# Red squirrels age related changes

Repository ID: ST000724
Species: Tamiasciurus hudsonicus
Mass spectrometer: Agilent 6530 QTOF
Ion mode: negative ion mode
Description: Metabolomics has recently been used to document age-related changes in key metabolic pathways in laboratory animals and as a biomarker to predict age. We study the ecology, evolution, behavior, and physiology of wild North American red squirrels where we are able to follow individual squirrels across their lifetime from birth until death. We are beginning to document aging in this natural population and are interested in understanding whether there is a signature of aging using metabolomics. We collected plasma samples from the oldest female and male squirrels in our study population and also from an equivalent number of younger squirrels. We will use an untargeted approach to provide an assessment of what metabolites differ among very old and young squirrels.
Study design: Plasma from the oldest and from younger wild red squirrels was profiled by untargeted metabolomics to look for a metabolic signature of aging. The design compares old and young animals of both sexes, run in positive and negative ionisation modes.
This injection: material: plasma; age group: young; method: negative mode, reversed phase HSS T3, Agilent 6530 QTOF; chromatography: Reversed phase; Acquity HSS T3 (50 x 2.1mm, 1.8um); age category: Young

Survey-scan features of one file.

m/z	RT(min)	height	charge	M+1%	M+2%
128.878	23.94	1.5e3	-	-	-
171.945	23.94	1.2e3	-	-	-
163.898	23.95	7.2e3	-	-	-
162.839	23.95	6.1e3	1	11	31
160.842	23.95	5.8e3	-	-	-
857.518	23.95	5.3e3	-	-	-
170.870	23.95	4.0e3	-	-	-
207.836	23.95	2.8e3	-	-	-
764.512	23.95	2.7e3	-	-	-
242.943	23.95	2.5e3	-	-	-
842.520	23.95	2.2e3	1	57	-
180.898	23.95	1.7e3	-	-	-
574.460	23.95	1.7e3	-	-	-
766.524	23.95	1.6e3	-	-	-
203.886	23.95	1.4e3	-	-	-
215.033	23.95	1.3e3	-	-	-
215.868	23.95	1.2e3	-	-	-
565.370	23.95	6.9e3	1	49	47
205.840	23.95	3.2e3	-	-	-
838.519	23.95	3.0e3	1	53	43
172.868	23.95	2.4e3	-	-	-
180.972	23.95	2.3e3	-	-	-
917.527	23.95	1.4e3	1	42	31
182.897	23.95	1.3e3	-	-	-
910.501	23.95	1.3e3	-	-	-
136.862	23.95	1.2e3	-	-	-
173.926	23.96	7.0e3	-	-	-
916.532	23.96	2.3e3	1	57	26
812.548	23.96	2.1e3	-	-	-
201.889	23.96	2.1e3	-	-	-
352.917	23.96	2.0e3	1	34	34
159.947	23.96	1.7e3	-	-	-
787.558	23.96	1.6e3	-	-	-
901.500	23.96	1.2e3	1	67	-
348.945	23.97	3.0e3	-	-	-
797.518	23.97	1.8e3	-	-	-
115.956	23.97	1.3e3	-	-	-
182.899	23.97	1.2e3	-	-	-
487.305	23.98	1.4e3	1	41	-
219.955	23.98	1.2e3	-	-	-
362.946	23.99	6.1e3	-	-	-
316.903	23.99	1.6e3	-	-	-
759.565	24.00	1.7e3	-	-	-
770.537	24.00	1.3e3	-	-	-
330.888	24.00	1.2e3	1	35	-
960.520	24.00	5.3e3	1	56	20
231.931	24.00	4.1e3	-	-	-
203.972	24.00	2.8e3	-	-	-
376.927	24.00	1.9e3	-	-	-
882.504	24.01	3.6e3	1	64	53
950.490	24.01	2.0e3	1	65	54
954.514	24.01	1.7e3	1	61	-
428.187	24.01	1.5e3	-	-	-
481.332	24.01	1.4e3	-	-	-
194.924	24.01	1.2e3	-	-	-
138.894	24.02	1.2e3	-	-	-
363.947	24.03	1.8e3	-	-	-
173.958	24.04	6.0e3	-	-	-
661.440	24.04	3.0e3	1	45	-
215.958	24.04	1.6e3	-	-	-
171.947	24.04	1.5e3	-	-	-
998.493	24.04	1.4e3	1	42	-
148.931	24.04	1.3e3	-	-	-
858.514	24.05	4.7e3	1	40	33
936.521	24.05	4.6e3	1	52	23
926.494	24.05	1.6e3	1	55	54
854.556	24.05	2.7e3	1	51	20
898.557	24.05	1.3e3	1	67	-
803.552	24.06	2.4e3	-	-	-
102.933	24.06	1.4e3	-	-	-
712.491	24.07	1.9e3	1	51	-
836.543	24.08	1.3e3	1	62	-
834.522	24.09	7.2e3	1	35	-
580.494	24.09	2.2e3	1	51	-
820.569	24.09	2.1e3	1	57	23
687.544	24.10	2.0e3	1	53	-
806.534	24.10	1.9e3	-	-	-
653.585	24.11	5.3e3	1	49	13
507.274	24.11	3.0e3	1	29	-
610.506	24.11	1.8e3	1	39	-
895.499	24.11	1.2e3	1	50	67
883.540	24.12	6.1e3	1	43	-
805.527	24.12	4.3e3	-	-	-
643.554	24.12	3.1e3	1	40	36
877.528	24.12	2.6e3	1	54	18
786.511	24.12	1.9e3	1	58	-
807.531	24.12	1.7e3	1	57	-
864.548	24.12	1.7e3	-	-	-
942.542	24.13	1.7e3	1	64	-
951.524	24.13	1.6e3	1	46	-
873.516	24.13	1.6e3	-	-	-
945.511	24.13	1.3e3	1	49	-
119.908	24.15	2.5e3	-	-	-
134.865	24.15	2.5e3	-	-	-
880.530	24.15	1.6e3	1	58	38
134.891	24.15	1.6e3	-	-	-
746.574	24.15	1.4e3	-	-	-
362.946	24.15	3.8e3	-	-	-
163.898	24.15	3.2e3	-	-	-
590.491	24.15	2.9e3	1	44	50
986.534	24.16	4.0e3	1	52	-
661.438	24.16	2.9e3	1	50	-
908.520	24.16	2.8e3	1	54	58
980.514	24.16	1.6e3	1	57	-
856.532	24.18	2.0e3	-	-	-
598.505	24.19	3.7e3	1	42	-
595.376	24.19	2.4e3	1	28	41
778.518	24.19	1.4e3	1	66	88
512.282	24.19	1.3e3	-	-	-
568.494	24.20	4.5e3	1	42	11
407.314	24.20	3.3e3	-	-	-
468.256	24.20	2.4e3	1	49	-
700.492	24.20	1.9e3	-	-	-
559.470	24.20	1.2e3	1	52	-
742.536	24.22	1.2e3	1	47	63
806.500	24.23	1.9e3	1	43	-
147.927	24.23	1.5e3	-	-	-
720.500	24.23	1.3e3	1	45	-
790.524	24.24	7.1e3	1	50	46
144.923	24.26	6.3e3	-	-	-
884.521	24.26	3.0e3	-	-	-
841.560	24.26	2.1e3	1	62	-
936.522	24.26	1.5e3	1	56	28
203.972	24.27	2.5e3	-	-	-
952.507	24.27	1.3e3	-	-	-
233.029	24.27	1.2e3	-	-	-
362.946	24.28	3.8e3	-	-	-
962.535	24.28	3.7e3	1	54	27
363.947	24.28	1.7e3	-	-	-
956.518	24.28	1.6e3	1	50	-
487.306	24.28	1.3e3	1	32	-
136.895	24.28	1.2e3	-	-	-
207.923	24.28	1.2e3	-	-	-
219.952	24.28	1.2e3	-	-	-
365.342	24.29	4.7e3	1	20	-
844.534	24.29	4.5e3	1	47	-
163.898	24.29	3.8e3	-	-	-
838.559	24.29	2.7e3	1	53	-
348.950	24.29	2.6e3	-	-	-
538.297	24.29	2.4e3	1	53	-
912.514	24.29	2.2e3	1	58	27
171.945	24.29	1.6e3	-	-	-
165.895	24.29	1.6e3	-	-	-
376.928	24.29	1.5e3	-	-	-
595.290	24.29	1.3e3	-	-	-
766.525	24.30	4.2e3	1	46	39
119.908	24.30	3.2e3	-	-	-
953.527	24.30	1.3e3	-	-	-
121.905	24.30	1.2e3	-	-	-
164.926	24.31	1.4e3	-	-	-
814.561	24.32	6.9e3	1	53	-
741.544	24.32	1.5e3	1	60	-
908.519	24.35	2.3e3	1	56	-
732.499	24.35	1.6e3	1	51	-
986.535	24.35	2.6e3	1	54	22
980.511	24.35	1.6e3	1	43	18
698.911	24.36	2.1e3	-	-	-
944.563	24.36	2.0e3	-	-	-
835.533	24.37	1.4e3	-	-	-
497.335	24.37	1.3e3	-	-	-
770.513	24.39	6.4e3	1	57	-
896.556	24.39	2.7e3	1	31	-
624.522	24.39	1.6e3	1	50	-
720.498	24.40	2.1e3	1	31	-
708.498	24.42	6.8e3	1	50	-
835.527	24.43	1.7e3	-	-	-
619.427	24.48	2.2e3	1	47	-
684.498	24.48	1.9e3	1	59	-
305.180	24.48	1.7e3	-	-	-
333.211	24.48	1.6e3	-	-	-
609.396	24.49	2.4e3	1	37	45
888.541	24.49	2.2e3	1	49	21
752.524	24.49	1.4e3	-	-	-
572.481	24.50	6.0e3	1	33	44
752.533	24.50	1.7e3	-	-	-
782.499	24.50	1.5e3	1	62	-
727.513	24.50	1.4e3	-	-	-
814.560	24.50	3.0e3	1	63	-
816.544	24.50	1.8e3	-	-	-
706.542	24.51	2.1e3	1	43	-
860.525	24.51	1.9e3	-	-	-
836.579	24.52	2.2e3	1	49	-
938.531	24.53	2.1e3	1	45	19
362.946	24.53	1.4e3	-	-	-
920.563	24.54	8.0e3	1	59	16
173.927	24.54	7.7e3	-	-	-
710.514	24.54	3.4e3	1	49	14
353.342	24.54	1.4e3	-	-	-
147.926	24.55	1.5e3	-	-	-
148.932	24.55	1.3e3	-	-	-
728.524	24.55	1.2e3	1	38	-
790.557	24.56	5.0e3	1	44	-
832.520	24.56	2.6e3	-	-	-
776.531	24.56	1.8e3	1	47	-
686.514	24.58	1.2e3	-	-	-
147.927	24.62	1.3e3	-	-	-
964.550	24.65	1.7e3	1	56	-
119.908	24.65	1.2e3	-	-	-
958.535	24.65	1.4e3	-	-	-
473.400	24.67	3.7e3	1	33	-
526.276	24.67	3.2e3	1	42	-
519.406	24.67	1.4e3	-	-	-
915.532	24.67	1.4e3	-	-	-
421.227	24.68	6.8e3	-	-	-
843.574	24.68	5.1e3	-	-	-
793.552	24.68	3.7e3	1	54	27
598.497	24.68	3.7e3	1	42	49
562.297	24.68	3.1e3	-	-	-
134.867	24.68	2.7e3	-	-	-
98.940	24.68	2.3e3	-	-	-
513.284	24.68	1.7e3	-	-	-
131.047	24.68	1.6e3	-	-	-
705.551	24.68	1.4e3	-	-	-
489.296	24.68	1.2e3	-	-	-
782.547	24.68	1.2e3	-	-	-
146.926	24.69	6.3e3	-	-	-
814.534	24.69	6.0e3	1	53	-
192.928	24.69	5.3e3	-	-	-
714.510	24.69	4.1e3	-	-	-
798.604	24.69	3.8e3	1	57	-
148.929	24.69	2.8e3	-	-	-
788.540	24.69	2.8e3	-	-	-
194.924	24.69	2.6e3	-	-	-
307.195	24.69	2.3e3	-	-	-
850.565	24.69	2.2e3	-	-	-
531.273	24.69	2.1e3	1	42	-
411.242	24.69	1.9e3	1	29	-
225.062	24.69	1.7e3	-	-	-
890.452	24.69	1.6e3	-	-	-
305.184	24.69	1.6e3	-	-	-
911.567	24.69	1.4e3	-	-	-
279.232	24.69	1.2e3	-	-	-
857.520	24.70	8.0e3	1	67	-
486.277	24.70	7.5e3	1	43	32
738.514	24.70	5.4e3	1	49	-
826.559	24.70	4.5e3	1	56	-
755.543	24.70	3.8e3	1	53	-
110.976	24.70	3.7e3	-	-	-
255.232	24.70	3.7e3	1	20	-
845.561	24.70	3.7e3	-	-	-
337.206	24.70	3.7e3	1	26	108
744.552	24.70	3.6e3	1	53	-
102.936	24.70	3.5e3	-	-	-
760.529	24.70	3.5e3	1	58	82
283.264	24.70	3.4e3	-	-	-
674.513	24.70	3.0e3	1	46	-
920.565	24.70	2.6e3	1	62	-
190.928	24.70	2.5e3	-	-	-
789.550	24.70	2.5e3	-	-	-
836.548	24.70	2.3e3	-	-	-
716.530	24.70	2.3e3	-	-	-
715.534	24.70	2.2e3	-	-	-
180.899	24.70	2.1e3	-	-	-
431.193	24.70	1.6e3	-	-	-
403.164	24.70	1.5e3	-	-	-
142.929	24.70	1.5e3	-	-	-
913.460	24.70	1.5e3	-	-	-
423.199	24.70	1.5e3	-	-	-
455.271	24.70	1.4e3	-	-	-
797.539	24.70	1.4e3	-	-	-
377.272	24.70	1.3e3	-	-	-
411.384	24.70	1.3e3	-	-	-
917.609	24.70	1.2e3	-	-	-
883.537	24.70	7.8e3	-	-	-
119.036	24.70	6.7e3	1	8	-
101.934	24.70	5.7e3	-	-	-
483.273	24.70	5.6e3	1	26	-
507.273	24.70	4.6e3	1	32	-
179.056	24.70	3.8e3	-	-	-
657.476	24.70	3.2e3	-	-	-
621.305	24.70	2.7e3	1	35	-
771.531	24.70	2.6e3	-	-	-
323.219	24.70	2.5e3	1	22	-
293.178	24.70	2.1e3	1	30	29
751.539	24.70	2.0e3	-	-	-
800.561	24.70	1.9e3	-	-	-
571.291	24.70	1.6e3	-	-	-
804.556	24.70	1.6e3	-	-	-
916.617	24.70	1.6e3	-	-	-
182.898	24.70	1.4e3	-	-	-
500.296	24.70	1.3e3	1	45	-
180.972	24.70	1.2e3	-	-	-
326.188	24.71	5.2e3	-	-	-
447.253	24.71	3.4e3	1	23	-
323.221	24.71	2.6e3	1	21	-
132.868	24.71	2.5e3	-	-	-
351.250	24.71	2.3e3	1	26	-
542.286	24.71	2.0e3	-	-	-
422.230	24.71	2.0e3	-	-	-
530.273	24.71	1.7e3	-	-	-
478.295	24.71	1.3e3	-	-	-
170.870	24.71	1.2e3	-	-	-
647.452	24.71	1.2e3	-	-	-
870.448	24.72	5.0e3	1	53	62
518.289	24.72	3.5e3	-	-	-
504.253	24.72	3.4e3	1	47	45
906.598	24.72	2.5e3	1	74	-
898.568	24.72	2.2e3	1	47	-
691.533	24.72	2.2e3	1	48	-
391.289	24.72	2.0e3	1	30	-
327.187	24.72	2.0e3	-	-	-
868.562	24.72	1.9e3	1	54	96
552.268	24.72	1.8e3	1	40	33
717.540	24.72	1.4e3	-	-	-
563.301	24.72	1.4e3	-	-	-
134.892	24.73	4.1e3	-	-	-
128.950	24.73	2.7e3	-	-	-
836.561	24.73	2.1e3	1	76	-
763.565	24.73	2.1e3	-	-	-
690.512	24.73	2.0e3	-	-	-
566.253	24.73	1.9e3	-	-	-
851.624	24.73	1.7e3	-	-	-
591.463	24.73	1.6e3	-	-	-
781.556	24.73	1.3e3	-	-	-
908.574	24.74	3.6e3	1	58	-
512.281	24.74	2.7e3	-	-	-
221.946	24.74	2.2e3	-	-	-
433.214	24.74	1.4e3	-	-	-
618.522	24.75	2.9e3	1	36	30
658.562	24.75	2.2e3	1	45	-
846.554	24.75	4.7e3	1	44	-
786.566	24.76	2.0e3	1	57	-
115.957	24.77	1.4e3	-	-	-
874.537	24.78	1.5e3	1	48	-
952.548	24.78	1.4e3	1	56	-
806.549	24.79	6.6e3	1	54	-
922.578	24.80	3.8e3	1	67	-
147.927	24.80	1.9e3	-	-	-
218.953	24.81	2.0e3	-	-	-
586.497	24.81	1.8e3	-	-	-
819.560	24.82	5.6e3	-	-	-
844.564	24.82	4.2e3	-	-	-
710.514	24.82	2.5e3	1	47	-
820.552	24.83	4.9e3	1	41	15
134.865	24.83	2.0e3	-	-	-
857.574	24.84	1.6e3	-	-	-
362.946	24.84	1.5e3	-	-	-
102.946	24.84	1.4e3	-	-	-
880.586	24.85	1.8e3	-	-	-
159.949	24.85	1.5e3	-	-	-
836.578	24.85	1.3e3	1	63	43
801.612	24.85	5.3e3	-	-	-
802.594	24.85	3.6e3	-	-	-
713.542	24.87	1.8e3	1	48	-
391.288	24.88	1.2e3	-	-	-
788.582	24.89	7.5e3	1	51	-
780.555	24.89	1.2e3	-	-	-
779.555	24.89	1.2e3	-	-	-
891.527	24.90	1.4e3	1	43	20
744.555	24.90	2.2e3	1	53	-
754.544	24.92	1.9e3	1	51	-
884.541	24.92	1.7e3	-	-	-
515.288	24.92	1.6e3	-	-	-
367.358	24.93	6.6e3	1	34	-
435.347	24.93	2.5e3	-	-	-
890.525	24.93	2.4e3	-	-	-
496.286	24.93	2.2e3	-	-	-
798.551	24.94	1.7e3	1	40	-
817.593	24.94	1.4e3	-	-	-
824.580	24.94	1.4e3	1	62	-
940.551	24.95	2.9e3	1	43	19
934.534	24.95	1.5e3	1	64	-
231.931	24.95	2.6e3	-	-	-
102.947	24.95	1.4e3	-	-	-
173.957	24.96	5.1e3	-	-	-
174.955	24.96	4.3e3	-	-	-
777.608	24.96	2.0e3	-	-	-
203.972	24.96	1.9e3	-	-	-
844.572	24.96	1.5e3	-	-	-
827.621	24.97	1.8e3	-	-	-
163.898	24.98	2.6e3	-	-	-
362.945	24.98	2.2e3	-	-	-
119.909	24.98	2.0e3	-	-	-
802.569	24.98	1.5e3	-	-	-
165.894	24.98	1.4e3	-	-	-
348.948	24.98	1.3e3	-	-	-
946.579	24.99	7.9e3	1	55	22
868.564	24.99	7.2e3	1	52	45
906.584	24.99	3.1e3	1	49	19
936.548	24.99	1.6e3	1	44	-
171.946	24.99	1.6e3	-	-	-
964.539	24.99	1.3e3	1	60	-
818.561	25.00	1.5e3	-	-	-
164.926	25.00	1.2e3	-	-	-
218.954	25.00	2.8e3	1	22	-
858.534	25.00	2.1e3	-	-	-
134.890	25.00	1.5e3	-	-	-
789.611	25.02	5.8e3	-	-	-
842.592	25.02	4.6e3	1	61	-
882.595	25.02	1.9e3	-	-	-
966.560	25.02	1.6e3	1	52	31
814.596	25.03	7.7e3	1	50	-
339.200	25.03	2.4e3	-	-	-
103.938	25.03	1.2e3	-	-	-
833.565	25.04	3.9e3	-	-	-
916.532	25.04	1.3e3	1	65	-
922.580	25.05	5.2e3	1	63	19
834.537	25.05	1.9e3	-	-	-
778.544	25.05	1.9e3	-	-	-
649.462	25.05	1.2e3	1	55	70
